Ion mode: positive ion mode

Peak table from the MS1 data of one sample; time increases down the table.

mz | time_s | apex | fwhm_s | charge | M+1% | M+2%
539.499 | 934 | 3.9e1 | 20 | - | - | -
527.496 | 934 | 2.4e1 | 4 | - | - | -
496.260 | 935 | 4.4e1 | 4 | - | - | -
512.478 | 935 | 4.1e1 | 7 | - | - | -
664.621 | 935 | 3.7e1 | 5 | - | - | -
692.642 | 935 | 2.6e1 | 8 | - | - | -
597.581 | 935 | 2.5e1 | 3 | - | - | -
677.632 | 935 | 1.7e1 | 7 | - | - | -
113.968 | 935 | 1.6e1 | 4 | - | - | -
102.134 | 935 | 1.5e1 | 5 | - | - | -
552.503 | 935 | 8.2e1 | 4 | - | - | -
638.601 | 935 | 4.5e1 | 5 | 1 | 49 | -
648.591 | 935 | 4.4e1 | 5 | - | - | -
704.633 | 935 | 3.2e1 | 5 | - | - | -
674.595 | 935 | 2.9e1 | 5 | - | - | -
615.507 | 935 | 2.1e1 | 6 | - | - | -
492.423 | 935 | 2.0e1 | 5 | - | - | -
484.452 | 935 | 1.9e1 | 5 | - | - | -
524.484 | 936 | 6.4e1 | 14 | - | - | -
590.523 | 936 | 6.1e1 | 9 | - | - | -
596.558 | 936 | 5.6e1 | 11 | - | - | -
574.486 | 936 | 5.1e1 | 17 | - | - | -
601.378 | 936 | 4.9e1 | 3 | - | - | -
633.368 | 936 | 3.4e1 | 4 | - | - | -
688.610 | 936 | 2.7e1 | 7 | - | - | -
506.440 | 936 | 2.7e1 | 4 | - | - | -
670.587 | 936 | 2.4e1 | 5 | - | - | -
547.459 | 936 | 1.9e1 | 4 | - | - | -
531.226 | 936 | 4.2e1 | 5 | - | - | -
546.463 | 936 | 3.4e1 | 6 | - | - | -
115.972 | 936 | 3.3e1 | 7 | - | - | -
661.603 | 936 | 2.7e1 | 5 | - | - | -
665.634 | 936 | 2.3e1 | 3 | - | - | -
535.460 | 936 | 2.0e1 | 4 | - | - | -
677.616 | 936 | 2.0e1 | 8 | - | - | -
600.370 | 937 | 7.1e1 | 5 | - | - | -
383.248 | 937 | 4.0e1 | 9 | - | - | -
542.517 | 937 | 3.5e1 | 5 | - | - | -
223.984 | 937 | 3.3e1 | 3 | - | - | -
782.509 | 937 | 2.2e1 | 5 | - | - | -
493.195 | 937 | 2.1e1 | 8 | - | - | -
317.191 | 937 | 1.8e1 | 4 | - | - | -
215.125 | 937 | 1.5e1 | 8 | - | - | -
583.554 | 937 | 2.6e1 | 4 | - | - | -
663.593 | 937 | 2.3e1 | 5 | - | - | -
103.962 | 937 | 1.6e1 | 8 | - | - | -
578.523 | 938 | 8.0e1 | 8 | 1 | 48 | -
182.960 | 938 | 5.4e1 | 21 | - | - | -
186.977 | 938 | 4.7e1 | 5 | - | - | -
508.449 | 938 | 4.4e1 | 5 | - | - | -
584.568 | 938 | 3.0e1 | 8 | - | - | -
523.474 | 938 | 2.5e1 | 4 | - | - | -
441.272 | 938 | 2.2e1 | 4 | - | - | -
509.459 | 938 | 2.1e1 | 6 | - | - | -
536.475 | 938 | 7.2e1 | 13 | - | - | -
628.521 | 938 | 3.2e1 | 5 | - | - | -
608.561 | 939 | 6.1e1 | 5 | - | - | -
524.477 | 939 | 5.9e1 | 5 | - | - | -
932.543 | 939 | 3.4e1 | 5 | - | - | -
730.657 | 939 | 2.2e1 | 3 | - | - | -
651.601 | 939 | 2.2e1 | 3 | - | - | -
687.608 | 939 | 1.7e1 | 3 | - | - | -
604.535 | 939 | 6.9e1 | 10 | - | - | -
588.504 | 939 | 5.8e1 | 22 | - | - | -
596.565 | 939 | 5.2e1 | 6 | 1 | 59 | -
644.554 | 939 | 4.2e1 | 9 | - | - | -
609.573 | 939 | 4.1e1 | 11 | - | - | -
586.494 | 939 | 3.2e1 | 15 | - | - | -
647.579 | 939 | 2.4e1 | 11 | - | - | -
103.958 | 939 | 2.1e1 | 3 | - | - | -
620.555 | 940 | 7.1e1 | 3 | - | - | -
593.530 | 940 | 3.9e1 | 3 | - | - | -
569.537 | 940 | 2.9e1 | 5 | - | - | -
541.516 | 940 | 2.8e1 | 6 | - | - | -
643.548 | 940 | 2.3e1 | 4 | - | - | -
585.486 | 940 | 1.8e1 | 3 | - | - | -
592.538 | 940 | 7.3e1 | 8 | - | - | -
576.507 | 940 | 6.5e1 | 18 | - | - | -
618.550 | 940 | 6.3e1 | 12 | - | - | -
145.958 | 940 | 3.6e1 | 6 | - | - | -
672.591 | 940 | 3.5e1 | 8 | - | - | -
586.475 | 940 | 3.3e1 | 4 | - | - | -
684.578 | 940 | 2.3e1 | 4 | - | - | -
718.657 | 940 | 1.8e1 | 2 | - | - | -
110.021 | 940 | 1.7e1 | 11 | - | - | -
550.492 | 941 | 8.3e1 | 29 | - | - | -
630.547 | 941 | 5.0e1 | 12 | - | - | -
676.614 | 941 | 4.5e1 | 4 | - | - | -
637.587 | 941 | 3.3e1 | 4 | - | - | -
606.546 | 941 | 6.6e1 | 4 | - | - | -
938.509 | 941 | 6.4e1 | 6 | - | - | -
678.637 | 941 | 3.4e1 | 2 | - | - | -
102.131 | 941 | 1.5e1 | 4 | - | - | -
566.521 | 942 | 9.2e1 | 18 | - | - | -
552.506 | 942 | 9.0e1 | 5 | - | - | -
562.496 | 942 | 6.3e1 | 12 | - | - | -
610.572 | 942 | 5.5e1 | 11 | - | - | -
574.484 | 942 | 5.1e1 | 7 | 1 | 51 | -
688.613 | 942 | 3.2e1 | 3 | - | - | -
670.570 | 942 | 2.8e1 | 6 | - | - | -
